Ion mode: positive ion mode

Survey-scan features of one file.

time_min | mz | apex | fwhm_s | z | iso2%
0.70 | 146.163 | 2.3e2 | 4 | - | -
0.71 | 114.987 | 1.6e2 | 4 | 1 | -
0.71 | 224.988 | 1.6e2 | 3 | - | -
0.72 | 110.001 | 7.7e2 | 3 | - | -
0.72 | 223.985 | 4.1e2 | 4 | - | -
0.72 | 200.969 | 3.1e2 | 4 | - | -
0.72 | 198.937 | 3.0e2 | 4 | - | -
0.72 | 112.006 | 2.8e2 | 5 | 1 | -
0.72 | 111.010 | 2.7e2 | 5 | - | -
0.72 | 182.961 | 2.7e2 | 3 | - | -
0.72 | 125.985 | 1.8e2 | 4 | - | -
0.73 | 128.019 | 1.7e2 | 5 | - | -
0.74 | 114.101 | 2.8e2 | 3 | - | -
0.74 | 131.127 | 3.1e2 | 5 | - | -
0.79 | 290.842 | 3.4e3 | 3 | - | -
0.79 | 542.723 | 1.7e3 | 3 | 1 | 60
0.79 | 292.843 | 1.2e3 | 3 | - | -
0.79 | 632.645 | 8.4e2 | 2 | - | -
0.79 | 716.607 | 8.1e2 | 2 | - | -
0.79 | 800.568 | 6.1e2 | 2 | - | -
0.79 | 718.604 | 5.9e2 | 2 | - | -
0.79 | 634.644 | 5.8e2 | 2 | - | -
0.79 | 884.530 | 4.6e2 | 2 | - | -
0.79 | 886.525 | 4.3e2 | 2 | - | -
0.79 | 296.803 | 3.8e2 | 2 | - | -
0.79 | 1138.413 | 3.1e2 | 2 | - | -
0.79 | 796.608 | 2.8e2 | 3 | - | -
0.79 | 806.535 | 2.8e2 | 2 | - | -
0.79 | 550.684 | 2.6e2 | 2 | - | -
0.79 | 1222.378 | 2.6e2 | 2 | - | -
0.79 | 964.529 | 2.4e2 | 3 | - | -
0.79 | 1220.381 | 2.3e2 | 2 | - | -
0.79 | 546.722 | 2.3e2 | 3 | - | -
0.79 | 890.497 | 1.9e2 | 2 | - | -
0.79 | 1050.476 | 1.8e2 | 3 | - | -
0.79 | 1308.345 | 1.5e2 | 3 | - | -
0.79 | 206.877 | 1.9e3 | 2 | - | -
0.79 | 458.763 | 1.3e3 | 3 | 1 | 51
0.79 | 122.921 | 1.1e3 | 3 | - | -
0.79 | 208.883 | 6.8e2 | 4 | - | -
0.79 | 710.646 | 3.8e2 | 3 | - | -
0.79 | 880.567 | 3.1e2 | 3 | - | -
0.79 | 124.923 | 2.5e2 | 4 | - | -
0.79 | 374.804 | 2.5e2 | 3 | - | -
0.79 | 291.849 | 1.8e2 | 3 | - | -
0.79 | 294.843 | 1.8e2 | 3 | - | -
0.80 | 418.949 | 4.2e2 | 2 | - | -
0.80 | 702.622 | 1.8e2 | 2 | - | -
0.80 | 868.542 | 1.6e2 | 2 | - | -
0.81 | 251.026 | 1.5e3 | 2 | - | -
0.81 | 208.971 | 8.5e2 | 3 | - | -
0.81 | 181.959 | 7.2e2 | 2 | - | -
0.81 | 112.895 | 4.3e2 | 2 | - | -
0.81 | 334.988 | 3.6e2 | 2 | - | -
0.81 | 114.893 | 2.0e2 | 2 | - | -
0.81 | 210.971 | 1.9e2 | 2 | - | -
0.82 | 213.072 | 7.9e2 | 2 | - | -
0.82 | 224.985 | 3.1e2 | 2 | - | -
0.83 | 185.030 | 1.2e3 | 2 | - | -
0.83 | 222.027 | 1.9e2 | 2 | - | -
0.84 | 147.073 | 5.2e2 | 3 | - | -
0.84 | 240.864 | 2.5e2 | 2 | - | -
0.84 | 139.915 | 2.1e2 | 2 | - | -
0.84 | 341.812 | 2.0e2 | 2 | - | -
0.84 | 258.108 | 1.7e2 | 4 | - | -
0.85 | 104.099 | 6.6e2 | 4 | - | -
0.86 | 148.059 | 3.5e2 | 4 | - | -
0.88 | 219.023 | 2.4e2 | 3 | - | -
0.89 | 455.109 | 6.2e2 | 3 | - | -
0.90 | 353.079 | 2.3e2 | 2 | - | -
0.92 | 458.180 | 6.7e2 | 2 | - | -
0.92 | 531.066 | 2.4e2 | 2 | - | -
0.92 | 117.071 | 2.1e2 | 3 | - | -
0.93 | 280.079 | 1.9e3 | 3 | 1 | -
0.93 | 298.090 | 1.2e3 | 2 | - | -
0.93 | 318.036 | 5.1e2 | 4 | - | -
0.93 | 721.124 | 4.5e2 | 2 | - | -
0.93 | 103.020 | 2.6e2 | 2 | - | -
0.93 | 325.108 | 2.0e2 | 4 | - | -
0.93 | 804.127 | 2.0e2 | 3 | - | -
0.93 | 703.110 | 1.9e2 | 2 | - | -
0.93 | 127.039 | 1.7e2 | 4 | - | -
0.94 | 344.077 | 1.0e3 | 2 | 1 | -
0.94 | 136.040 | 8.0e2 | 3 | - | -
0.94 | 182.028 | 7.9e2 | 2 | - | -
0.94 | 244.089 | 4.4e2 | 3 | - | -
0.94 | 461.991 | 3.5e2 | 3 | - | -
0.94 | 774.087 | 2.1e2 | 3 | - | -
0.94 | 490.164 | 1.7e2 | 2 | - | -
0.95 | 543.125 | 2.8e2 | 4 | 1 | -
0.95 | 664.110 | 2.4e2 | 3 | 1 | -
0.95 | 336.047 | 2.0e2 | 4 | - | -
0.96 | 383.072 | 3.4e2 | 6 | - | -
0.96 | 499.949 | 1.9e2 | 3 | - | -
0.96 | 796.075 | 1.8e2 | 5 | 1 | -
0.96 | 263.012 | 4.1e2 | 10 | - | -
0.96 | 453.957 | 3.7e2 | 6 | - | -
1.29 | 182.028 | 5.6e2 | 3 | - | -
1.29 | 344.079 | 4.7e2 | 3 | 1 | -
1.29 | 382.034 | 2.7e2 | 3 | - | -
1.29 | 477.955 | 1.7e2 | 3 | - | -
1.30 | 118.084 | 1.9e2 | 4 | - | -
1.31 | 130.085 | 1.8e2 | 2 | - | -
1.42 | 277.028 | 1.6e2 | 11 | - | -
1.45 | 309.091 | 5.4e2 | 8 | - | -
1.48 | 308.074 | 1.9e3 | 7 | - | -
1.49 | 310.085 | 3.3e2 | 8 | 1 | -
1.50 | 179.046 | 3.5e2 | 8 | 1 | -
1.51 | 482.101 | 1.6e2 | 8 | 1 | -
1.70 | 326.963 | 1.9e2 | 7 | 1 | -
1.72 | 211.961 | 1.6e2 | 7 | - | -
1.84 | 332.127 | 4.8e2 | 3 | 1 | -
1.88 | 182.080 | 1.7e2 | 5 | - | -
1.89 | 307.072 | 7.6e2 | 4 | 2 | -
1.89 | 613.151 | 6.6e2 | 3 | 1 | 15
1.89 | 484.110 | 3.5e2 | 3 | 1 | 11
1.89 | 355.071 | 1.7e2 | 4 | 1 | -
1.89 | 308.080 | 2.0e2 | 4 | 1 | -
1.98 | 132.099 | 3.1e2 | 3 | 1 | -
2.00 | 121.062 | 2.3e2 | 3 | - | -
2.05 | 147.038 | 7.4e2 | 4 | - | -
2.05 | 164.073 | 2.5e2 | 3 | 1 | -
2.05 | 116.068 | 1.7e2 | 3 | - | -
2.06 | 132.099 | 3.1e2 | 3 | 1 | -
2.19 | 124.038 | 2.6e2 | 2 | - | -
2.31 | 538.120 | 1.2e3 | 3 | 1 | 17
2.41 | 226.063 | 9.0e2 | 4 | - | -
2.41 | 209.041 | 3.3e2 | 3 | - | -
2.41 | 180.063 | 2.2e2 | 3 | - | -
2.41 | 227.073 | 1.8e2 | 2 | 1 | -
2.43 | 210.070 | 5.4e2 | 3 | - | -
2.43 | 164.068 | 2.5e2 | 3 | - | -
2.55 | 310.073 | 5.4e2 | 3 | 1 | 14
2.55 | 328.083 | 3.2e2 | 3 | - | -
2.55 | 461.958 | 2.3e2 | 3 | - | -
2.55 | 380.996 | 2.1e2 | 4 | - | -
2.55 | 118.030 | 2.0e2 | 3 | - | -
2.55 | 431.998 | 1.8e2 | 3 | - | -
2.55 | 148.023 | 1.6e2 | 3 | - | -
2.55 | 240.044 | 6.9e2 | 2 | - | -
2.55 | 166.034 | 2.0e2 | 4 | - | -
2.57 | 120.078 | 4.3e2 | 3 | 1 | -
2.66 | 384.113 | 1.6e2 | 2 | - | -
2.71 | 220.115 | 1.6e2 | 3 | - | -
2.75 | 125.020 | 3.2e2 | 4 | - | -
3.12 | 392.146 | 2.6e2 | 4 | 1 | -
3.12 | 158.960 | 1.7e2 | 87 | - | -
3.13 | 392.142 | 2.8e2 | 4 | 1 | -
3.22 | 191.030 | 3.1e2 | 2 | - | -
3.24 | 205.094 | 2.4e2 | 3 | - | -
3.25 | 188.066 | 5.0e2 | 3 | 1 | -
3.35 | 414.153 | 1.9e3 | 3 | - | -
3.35 | 252.102 | 1.4e3 | 4 | - | -
3.35 | 494.113 | 2.3e2 | 2 | 1 | -
3.35 | 254.104 | 2.1e2 | 2 | - | -
3.35 | 907.267 | 1.6e2 | 2 | - | -
3.36 | 207.050 | 1.4e3 | 3 | - | -
3.36 | 369.104 | 1.3e3 | 3 | 1 | 10
3.36 | 862.216 | 9.1e2 | 3 | 1 | 32
3.36 | 817.167 | 6.2e2 | 3 | 1 | 23
3.36 | 202.122 | 5.5e2 | 3 | 1 | -
3.36 | 130.062 | 4.9e2 | 5 | 1 | -
3.36 | 415.162 | 4.3e2 | 2 | - | -
3.36 | 208.062 | 2.8e2 | 4 | - | -
3.36 | 253.109 | 2.7e2 | 3 | - | -
3.36 | 416.155 | 2.7e2 | 3 | - | -
3.36 | 381.137 | 2.6e2 | 2 | - | -
3.37 | 498.162 | 4.2e2 | 3 | 1 | -
3.37 | 502.983 | 2.4e2 | 5 | - | -
3.37 | 422.018 | 2.1e2 | 4 | 1 | -
3.50 | 249.083 | 2.4e2 | 3 | - | -
3.62 | 277.161 | 1.7e2 | 3 | - | -
3.69 | 369.112 | 1.9e2 | 4 | - | -
3.74 | 741.218 | 1.2e3 | 3 | 1 | -
3.74 | 595.161 | 3.1e2 | 3 | 1 | -
3.74 | 433.105 | 2.3e2 | 3 | 1 | -
3.83 | 440.034 | 3.1e2 | 5 | - | -
3.83 | 635.149 | 3.1e2 | 4 | 1 | -
3.83 | 386.114 | 2.3e2 | 4 | - | -
3.83 | 790.271 | 2.3e2 | 3 | - | -
3.83 | 827.166 | 2.1e2 | 3 | 1 | -
3.83 | 795.226 | 1.9e2 | 4 | 1 | -
3.83 | 425.079 | 1.6e2 | 3 | - | -
3.84 | 225.071 | 1.1e3 | 3 | - | -
3.84 | 208.071 | 3.2e2 | 3 | - | -
3.84 | 664.104 | 3.2e2 | 2 | - | -
3.84 | 665.109 | 2.7e2 | 3 | 1 | 24
3.84 | 441.043 | 2.5e2 | 3 | 1 | -
3.84 | 404.152 | 2.3e2 | 2 | 1 | 21
3.84 | 387.124 | 2.0e2 | 3 | - | -
3.84 | 411.083 | 1.9e2 | 4 | 1 | -
3.84 | 607.137 | 1.8e2 | 2 | 1 | -
3.84 | 226.079 | 1.8e2 | 3 | - | -
3.84 | 224.066 | 1.7e2 | 4 | - | -
3.88 | 399.117 | 5.5e2 | 3 | 1 | 10
3.88 | 237.065 | 4.6e2 | 3 | 1 | -
3.89 | 160.074 | 2.8e2 | 3 | - | -
3.92 | 193.123 | 2.5e2 | 3 | - | -
3.97 | 611.154 | 4.6e2 | 3 | 1 | -
3.97 | 404.148 | 4.4e2 | 3 | 1 | -
3.97 | 225.072 | 3.9e2 | 2 | - | -
3.97 | 440.036 | 2.1e2 | 4 | - | -
3.97 | 441.042 | 1.5e2 | 3 | - | -
4.02 | 207.135 | 2.5e2 | 3 | - | -
4.16 | 1343.346 | 8.0e2 | 4 | 1 | 28
4.26 | 595.158 | 1.7e3 | 3 | 1 | 9
4.26 | 433.110 | 2.8e2 | 4 | 1 | 9
4.34 | 236.179 | 5.1e2 | 3 | - | -
4.46 | 399.118 | 3.0e2 | 3 | 1 | 14
4.47 | 237.066 | 3.2e2 | 3 | - | -
4.48 | 160.074 | 3.8e2 | 4 | 1 | -
4.55 | 207.136 | 2.1e2 | 3 | 1 | -
4.61 | 579.163 | 1.5e3 | 4 | 1 | 9
4.61 | 433.106 | 9.3e2 | 4 | 1 | 5
4.79 | 441.131 | 3.3e2 | 5 | - | -
4.79 | 436.174 | 2.5e2 | 4 | 1 | -
4.88 | 392.039 | 1.5e2 | 5 | - | -
4.89 | 1075.160 | 1.2e3 | 4 | 1 | 28
4.89 | 698.187 | 5.9e2 | 4 | 1 | -
4.89 | 1045.198 | 5.5e2 | 5 | 1 | 20
4.89 | 225.074 | 2.8e2 | 4 | - | -
4.90 | 340.072 | 8.0e2 | 5 | - | -
4.90 | 1415.240 | 7.0e2 | 4 | 1 | 33
4.90 | 208.070 | 6.6e2 | 5 | 1 | -
4.90 | 341.081 | 5.3e2 | 4 | 1 | -
4.90 | 207.410 | 5.0e2 | 3 | - | -
4.90 | 323.070 | 4.6e2 | 4 | - | -
4.90 | 207.478 | 3.9e2 | 4 | - | -
4.90 | 1074.152 | 3.7e2 | 5 | - | -
4.90 | 175.036 | 3.4e2 | 5 | 1 | -
4.90 | 703.140 | 2.8e2 | 5 | - | -
4.90 | 679.145 | 2.7e2 | 4 | 1 | -
4.90 | 681.154 | 2.6e2 | 4 | 1 | -
4.90 | 633.102 | 2.1e2 | 3 | 1 | 15
4.90 | 1385.278 | 1.9e2 | 4 | 1 | 38
4.90 | 987.202 | 1.7e2 | 4 | 1 | 29
4.90 | 513.094 | 1.5e2 | 5 | - | -
4.90 | 647.117 | 2.1e3 | 5 | 1 | 11
4.90 | 325.052 | 2.7e2 | 10 | - | -
4.90 | 517.126 | 2.4e2 | 4 | - | -
4.97 | 207.052 | 1.5e3 | 5 | - | -
4.97 | 735.079 | 8.5e2 | 4 | 1 | 26
4.97 | 358.108 | 7.4e2 | 4 | 1 | 5
4.97 | 734.072 | 4.1e2 | 4 | - | -
4.97 | 705.118 | 4.0e2 | 5 | 1 | 12
4.97 | 395.000 | 3.1e2 | 5 | 1 | 30
4.97 | 363.063 | 1.8e2 | 5 | - | -
4.97 | 225.076 | 1.5e2 | 4 | - | -
4.97 | 339.066 | 1.5e2 | 5 | - | -
4.98 | 435.019 | 3.4e2 | 5 | - | -
4.98 | 436.026 | 1.7e2 | 11 | 1 | -
4.98 | 365.041 | 1.5e2 | 12 | - | -
4.99 | 379.040 | 1.5e2 | 8 | - | -
5.01 | 1181.297 | 2.2e2 | 6 | 1 | 27
5.42 | 575.169 | 1.1e3 | 6 | 1 | 8
5.73 | 369.113 | 2.5e2 | 7 | 1 | -
5.90 | 451.074 | 2.1e2 | 7 | 1 | -
5.91 | 236.110 | 4.8e2 | 8 | 1 | 13
5.91 | 398.163 | 2.7e2 | 7 | 1 | -
7.14 | 158.960 | 2.5e2 | 357 | - | -
8.90 | 387.174 | 8.7e2 | 19 | 1 | -
8.90 | 418.217 | 2.1e2 | 27 | - | -
14.98 | 282.275 | 3.9e2 | 14 | - | -
15.12 | 621.265 | 5.5e2 | 10 | - | -
15.14 | 620.262 | 2.2e2 | 10 | - | -
15.15 | 622.270 | 2.4e2 | 10 | 1 | -
15.20 | 184.984 | 2.6e2 | 79 | - | -
15.25 | 139.987 | 3.1e2 | 53 | - | -
15.25 | 112.014 | 5.2e2 | 53 | - | -
15.25 | 111.521 | 1.9e2 | 51 | - | -
15.31 | 529.440 | 1.5e2 | 18 | - | -
15.31 | 111.015 | 9.5e2 | 113 | - | -
15.31 | 100.508 | 2.9e2 | 46 | - | -
15.31 | 143.960 | 1.5e2 | 59 | - | -
15.32 | 141.983 | 1.6e2 | 49 | - | -
15.47 | 572.467 | 1.7e2 | 8 | - | -
15.48 | 510.489 | 1.8e2 | 26 | - | -
15.48 | 550.522 | 1.6e2 | 14 | - | -
15.54 | 440.365 | 1.5e2 | 4 | - | -
15.58 | 550.525 | 1.6e2 | 7 | - | -
15.60 | 614.497 | 1.8e2 | 12 | - | -
15.62 | 482.430 | 1.9e2 | 9 | - | -
15.62 | 522.493 | 1.8e2 | 19 | - | -
15.63 | 440.365 | 1.6e2 | 7 | - | -
15.64 | 484.386 | 1.6e2 | 5 | - | -
15.64 | 508.475 | 1.7e2 | 18 | - | -
15.69 | 520.477 | 1.6e2 | 35 | - | -
15.72 | 522.496 | 1.7e2 | 4 | - | -
15.75 | 524.504 | 1.9e2 | 42 | - | -
15.75 | 614.497 | 1.9e2 | 6 | - | -
15.77 | 562.523 | 1.8e2 | 40 | - | -
15.77 | 566.556 | 1.7e2 | 6 | - | -
15.78 | 496.470 | 1.8e2 | 47 | - | -
15.78 | 454.378 | 1.7e2 | 3 | - | -
15.79 | 522.488 | 2.0e2 | 20 | - | -
15.79 | 600.503 | 1.5e2 | 8 | - | -
15.80 | 534.491 | 1.7e2 | 45 | - | -
15.80 | 592.567 | 1.6e2 | 11 | - | -
15.80 | 468.411 | 1.7e2 | 2 | - | -
15.81 | 548.505 | 1.9e2 | 61 | - | -
15.82 | 536.507 | 2.3e2 | 60 | - | -
15.82 | 572.461 | 1.9e2 | 10 | - | -
15.82 | 574.516 | 1.6e2 | 19 | - | -
15.82 | 523.482 | 1.5e2 | 15 | - | -
15.83 | 538.519 | 1.9e2 | 11 | - | -
15.83 | 614.486 | 1.9e2 | 5 | - | -
15.83 | 590.556 | 1.5e2 | 6 | - | -
15.85 | 570.461 | 2.0e2 | 54 | - | -
15.85 | 524.510 | 1.9e2 | 8 | - | -
15.86 | 484.381 | 2.4e2 | 38 | - | -
15.86 | 529.428 | 1.7e2 | 11 | - | -
15.86 | 408.925 | 1.5e2 | 8 | 1 | 54
15.86 | 550.521 | 2.1e2 | 50 | - | -
15.87 | 564.538 | 2.2e2 | 50 | - | -
15.87 | 395.218 | 1.9e2 | 9 | 1 | 58
15.88 | 510.488 | 1.9e2 | 33 | - | -
15.88 | 566.553 | 1.8e2 | 11 | - | -
15.88 | 487.380 | 1.7e2 | 30 | - | -
15.88 | 465.402 | 1.6e2 | 18 | - | -
15.89 | 538.523 | 2.0e2 | 38 | 1 | -
15.89 | 477.405 | 1.6e2 | 11 | - | -
15.90 | 468.406 | 1.7e2 | 12 | - | -
15.91 | 576.538 | 1.8e2 | 52 | - | -
15.91 | 485.378 | 1.6e2 | 14 | - | -
15.91 | 475.394 | 1.6e2 | 33 | - | -
15.91 | 554.554 | 1.5e2 | 37 | - | -
15.93 | 489.398 | 1.8e2 | 3 | - | -
15.93 | 423.354 | 1.6e2 | 24 | - | -
15.94 | 580.567 | 1.7e2 | 18 | - | -
15.95 | 552.537 | 2.2e2 | 43 | - | -
15.95 | 571.467 | 1.6e2 | 17 | - | -
15.96 | 465.396 | 1.6e2 | 6 | - | -
15.98 | 614.489 | 2.0e2 | 3 | - | -
15.98 | 531.439 | 1.8e2 | 10 | - | -
15.98 | 475.386 | 1.6e2 | 5 | - | -
15.99 | 440.360 | 2.0e2 | 17 | - | -
15.99 | 566.548 | 2.0e2 | 6 | - | -
16.02 | 532.462 | 1.8e2 | 5 | - | -
16.02 | 606.582 | 1.7e2 | 43 | - | -
16.03 | 534.485 | 1.7e2 | 19 | - | -
16.04 | 600.506 | 1.7e2 | 4 | - | -
16.05 | 284.290 | 2.9e2 | 8 | 1 | -
16.07 | 538.521 | 1.9e2 | 10 | - | -
16.08 | 552.533 | 2.1e2 | 8 | 1 | -
16.09 | 310.303 | 8.8e2 | 8 | - | -
16.09 | 426.386 | 1.6e2 | 8 | - | -
16.10 | 531.416 | 3.4e2 | 10 | - | -
16.10 | 311.310 | 2.5e2 | 8 | - | -
16.10 | 440.357 | 2.1e2 | 6 | - | -
16.10 | 590.551 | 1.8e2 | 13 | - | -
16.10 | 449.375 | 1.7e2 | 29 | - | -
16.10 | 586.490 | 1.6e2 | 8 | - | -
16.11 | 578.552 | 2.0e2 | 52 | - | -
16.11 | 526.431 | 1.7e2 | 11 | - | -
16.12 | 573.465 | 1.6e2 | 5 | - | -
16.13 | 614.500 | 2.1e2 | 4 | - | -
16.13 | 604.561 | 1.8e2 | 13 | - | -
16.13 | 475.389 | 1.7e2 | 15 | - | -
16.13 | 579.521 | 1.6e2 | 4 | - | -
16.13 | 447.358 | 1.9e2 | 50 | - | -
16.13 | 594.581 | 1.6e2 | 49 | - | -
16.13 | 493.434 | 1.5e2 | 33 | - | -
16.14 | 482.422 | 1.9e2 | 8 | - | -
16.14 | 505.435 | 1.6e2 | 39 | - | -
16.14 | 487.381 | 1.5e2 | 6 | - | -
16.15 | 465.403 | 1.8e2 | 4 | - | -
16.15 | 571.472 | 1.5e2 | 18 | - | -
16.16 | 445.327 | 1.9e2 | 32 | - | -
16.16 | 600.496 | 1.8e2 | 14 | - | -
16.18 | 440.362 | 2.3e2 | 5 | - | -
16.18 | 485.378 | 1.6e2 | 8 | - | -
16.18 | 454.380 | 1.8e2 | 10 | - | -
16.19 | 552.533 | 1.8e2 | 11 | - | -
16.20 | 566.551 | 1.9e2 | 34 | - | -
16.20 | 575.485 | 1.6e2 | 11 | - | -
16.21 | 578.546 | 1.9e2 | 4 | 1 | -
16.21 | 563.493 | 1.7e2 | 12 | - | -
16.21 | 522.485 | 1.6e2 | 32 | - | -
16.22 | 336.320 | 2.7e2 | 6 | - | -
16.22 | 491.421 | 1.6e2 | 18 | - | -
16.22 | 519.452 | 1.5e2 | 15 | - | -
16.24 | 614.495 | 2.4e2 | 5 | - | -
16.24 | 573.465 | 1.7e2 | 7 | - | -
16.24 | 451.387 | 1.6e2 | 68 | - | -
16.24 | 487.377 | 1.7e2 | 2 | - | -
16.24 | 523.476 | 1.6e2 | 4 | - | -
16.25 | 449.374 | 1.6e2 | 9 | - | -
16.25 | 548.493 | 1.6e2 | 8 | - | -
16.26 | 534.481 | 1.5e2 | 16 | - | -
16.27 | 503.417 | 1.9e2 | 39 | - | -
16.27 | 465.402 | 1.8e2 | 12 | - | -
16.27 | 556.447 | 1.5e2 | 7 | - | -
16.29 | 572.452 | 2.0e2 | 3 | - | -
16.29 | 477.404 | 1.9e2 | 43 | - | -
16.29 | 489.398 | 1.9e2 | 12 | - | -
16.29 | 529.425 | 1.7e2 | 18 | - | -
16.29 | 463.390 | 1.6e2 | 44 | - | -
16.29 | 482.417 | 2.0e2 | 19 | - | -
16.29 | 628.192 | 2.0e2 | 4 | - | -
16.29 | 410.347 | 1.8e2 | 85 | - | -
